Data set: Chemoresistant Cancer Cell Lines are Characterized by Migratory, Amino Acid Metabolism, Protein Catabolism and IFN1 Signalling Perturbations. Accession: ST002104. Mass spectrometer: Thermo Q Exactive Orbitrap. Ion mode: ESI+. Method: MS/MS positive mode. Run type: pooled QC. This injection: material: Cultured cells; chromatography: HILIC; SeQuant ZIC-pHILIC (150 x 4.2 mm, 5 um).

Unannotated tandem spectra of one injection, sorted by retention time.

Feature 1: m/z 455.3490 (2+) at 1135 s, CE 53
mass/charge,Height (%)
455.3491,100
100.1123,86
436.3360,63
210.1489,50
209.1649,49
211.1523,46
210.1685,42
101.1155,30
337.2306,22
226.1916,15
83.0856,14
327.2837,14
137.0709,13
437.3388,12
227.1947,12
82.0651,10
453.8459,9
111.0441,9

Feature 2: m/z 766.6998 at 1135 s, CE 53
mass/charge,Height (%)
762.3058,100
752.1468,100
756.8502,95
754.3080,77
743.8028,75
489.9679,67
525.3257,67
474.1126,62
451.9495,62
459.2537,57
415.0038,56
412.2187,55

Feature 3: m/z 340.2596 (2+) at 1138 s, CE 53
mass/charge,Height (%)
100.1122,100
276.7277,52
277.2292,52
210.1491,52
340.2592,46
343.3064,39
182.1540,32
227.1752,28
209.1647,23
452.3594,23
213.1780,21
83.0856,21
344.3102,18
111.0442,15
211.1525,14
277.7311,14
331.7552,13
453.3622,13

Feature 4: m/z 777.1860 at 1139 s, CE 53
mass/charge,Height (%)
606.6013,100
488.8033,89
763.2409,75
471.6169,74
401.6140,61
480.0453,59

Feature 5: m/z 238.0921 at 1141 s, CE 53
mass/charge,Height (%)
214.8952,100
64.9274,94
191.8793,71
212.8971,11
189.8812,10
62.9292,9
196.8839,8
213.9003,7
235.9130,7
173.8683,6
215.8988,4
123.9643,3
201.8750,2
132.9872,2
190.8843,2
155.8579,2
105.9537,2
214.9296,2

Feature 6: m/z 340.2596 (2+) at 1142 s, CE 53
mass/charge,Height (%)
100.1122,100
340.2594,89
276.7277,85
210.1490,53
343.3066,47
182.1539,33
227.1752,32
277.2293,31
452.3593,30
209.1648,24
213.1779,24
83.0856,22
331.2539,20
111.0442,15
163.6437,13
128.0706,12
55.0544,12
326.2800,11

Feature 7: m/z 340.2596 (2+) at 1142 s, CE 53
mass/charge,Height (%)
100.1122,100
340.2593,94
276.7277,89
210.1490,65
343.3066,50
227.1752,38
277.2293,38
182.1540,33
452.3591,30
213.1779,29
83.0856,25
209.1649,25
331.2537,22
111.0442,15
163.6437,14
453.3538,12
344.3099,12
128.0707,11

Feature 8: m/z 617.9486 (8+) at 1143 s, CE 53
mass/charge,Height (%)
600.4033,100
599.4036,95
569.2560,76
690.0780,72
707.3867,60
788.4216,59
689.9338,57
764.4011,53
657.0222,51
676.0359,50
657.1898,49
756.6169,48
707.0488,47
706.7117,41
612.0713,36
788.0312,36
689.6487,36
689.7899,35

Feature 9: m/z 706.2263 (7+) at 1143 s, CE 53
mass/charge,Height (%)
706.2265,100
788.4295,29
703.5154,23
886.3583,18
788.6310,15
699.6646,15
774.4235,14
2805.3130,14
693.3610,13
1087.5914,11
848.4518,10
788.2354,10
639.8293,10
657.3621,10
645.1871,9
362.6422,7

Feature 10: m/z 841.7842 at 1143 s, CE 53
mass/charge,Height (%)
819.2181,100
703.3638,71
804.9709,70

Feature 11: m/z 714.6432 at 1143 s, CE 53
mass/charge,Height (%)
706.2842,100
546.3071,91
649.9582,89
635.6973,81
654.0580,79
654.4591,70
654.1581,67

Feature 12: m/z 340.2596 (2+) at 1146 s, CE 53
mass/charge,Height (%)
100.1122,100
340.2593,78
276.7277,76
210.1490,60
343.3065,45
227.1752,37
182.1540,36
277.2292,32
213.1780,28
452.3598,23
209.1649,23
83.0856,20
331.2539,16
111.0442,15
163.6437,14
82.0652,13
128.0705,12
344.3103,11

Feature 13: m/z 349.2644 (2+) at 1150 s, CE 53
mass/charge,Height (%)
100.1123,100
276.7280,87
210.1492,60
340.2597,52
343.3058,43
349.2657,39
55.0544,39
452.3587,35
227.1755,34
182.1541,33
340.7620,29
213.1780,29
277.2303,25
209.1644,25
70.0653,24
112.0758,23
83.0855,21
111.0442,18

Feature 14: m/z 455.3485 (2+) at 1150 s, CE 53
mass/charge,Height (%)
455.3493,100
100.1122,94
436.3360,64
210.1488,55
209.1649,53
210.1685,46
211.1523,45
101.1155,35
337.2302,21
327.2837,19
226.1915,16
83.0856,15
227.1945,14
137.0709,13
182.1541,12
437.3398,11
111.0442,10
453.8457,10

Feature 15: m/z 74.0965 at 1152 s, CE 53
mass/charge,Height (%)
74.0965,100

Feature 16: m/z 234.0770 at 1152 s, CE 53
mass/charge,Height (%)
210.8988,100
187.8829,79
62.9292,74
169.8718,7
192.8873,6
211.9022,3
151.8615,3
197.8785,2
121.9661,2
220.8937,2
212.8973,2
103.9555,1

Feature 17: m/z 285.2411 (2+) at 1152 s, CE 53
mass/charge,Height (%)
285.2411,100
100.1122,58
212.0954,23
249.1842,18
55.0545,17
343.3072,12
59.0605,12
213.1779,11
161.0961,11
227.1751,7
83.0856,6
209.1647,6
250.1888,6
70.0652,5
210.1491,5
177.1266,5
117.1390,5
186.9124,5

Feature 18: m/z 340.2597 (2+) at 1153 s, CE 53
mass/charge,Height (%)
100.1122,100
276.7278,56
277.2293,55
340.2594,52
210.1491,52
343.3064,42
182.1541,31
227.1752,30
209.1648,26
213.1780,24
83.0856,22
452.3596,20
344.3097,17
453.3611,16
277.7308,15
211.1523,15
331.7557,14
111.0441,13

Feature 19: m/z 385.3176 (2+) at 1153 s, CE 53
mass/charge,Height (%)
679.5096,100
340.2594,79
100.1122,60
210.1491,60
680.5093,42
55.0545,37
209.1650,35
340.7610,34
227.1747,17
182.1536,17
343.3051,16
83.0855,16
111.0441,15
336.2277,14
92.0605,13
452.3597,13
314.1766,11
681.5096,11

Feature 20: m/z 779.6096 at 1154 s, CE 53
mass/charge,Height (%)
726.5049,100
726.8448,74
710.2239,55
760.6287,38
562.8292,35
492.6395,30

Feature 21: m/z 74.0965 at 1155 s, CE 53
mass/charge,Height (%)
74.0965,100

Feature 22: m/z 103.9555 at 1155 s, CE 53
mass/charge,Height (%)
62.9292,100
60.0810,12
58.0653,8
86.0600,3
103.9557,2

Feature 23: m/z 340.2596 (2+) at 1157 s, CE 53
mass/charge,Height (%)
100.1122,100
340.2593,95
276.7278,84
210.1489,56
343.3065,49
213.1780,33
182.1539,32
227.1753,31
277.2294,29
452.3593,26
209.1649,25
331.2539,24
83.0856,22
111.0441,15
55.0545,14
163.6438,13
128.0706,12
326.2817,12

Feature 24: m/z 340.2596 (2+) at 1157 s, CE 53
mass/charge,Height (%)
100.1123,100
340.2593,85
276.7278,82
210.1491,59
343.3065,48
227.1755,36
182.1541,31
277.2296,30
213.1780,29
209.1649,26
83.0856,24
452.3598,24
331.2542,22
111.0442,14
163.6438,13
82.0652,13
326.2805,12
331.7560,12

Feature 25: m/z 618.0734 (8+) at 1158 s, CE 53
mass/charge,Height (%)
600.4061,100
690.0755,69
689.7874,60
569.2563,59
657.1901,58
707.0470,51
675.8747,51
657.3555,48
707.3855,46
676.0400,41
690.5091,40
657.5231,38
687.2214,38
706.8791,37
690.3687,35
788.4288,34
657.6902,34
689.9280,33

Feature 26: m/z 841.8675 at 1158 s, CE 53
mass/charge,Height (%)
794.4051,100
795.4033,46
776.6778,36
510.4645,32
690.9817,31

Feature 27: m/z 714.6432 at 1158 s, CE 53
mass/charge,Height (%)
654.0565,100
654.3608,42
682.6281,39
682.8876,34
711.7381,27
654.1562,26
630.3213,25
639.5478,24
426.3644,24
667.7126,24
710.3888,23
656.3561,22
635.7080,21
401.4982,18

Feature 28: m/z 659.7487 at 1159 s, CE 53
mass/charge,Height (%)
654.1578,100
653.8585,68
654.2626,57
652.9437,48
654.0623,46
602.3483,40
654.4720,34
546.7059,34
655.1461,26
415.5106,26
652.5595,25
601.9908,24
629.3527,23

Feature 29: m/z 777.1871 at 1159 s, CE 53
mass/charge,Height (%)
727.3948,100
775.4184,94
479.1945,92
441.5536,74

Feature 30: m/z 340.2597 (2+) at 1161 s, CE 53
mass/charge,Height (%)
100.1122,100
276.7277,74
340.2593,66
210.1490,53
343.3064,41
227.1754,39
182.1539,31
213.1780,28
277.2292,28
452.3592,23
209.1649,23
83.0856,20
331.2540,15
163.6436,14
111.0443,13
344.3097,12
326.2795,11
128.0707,11
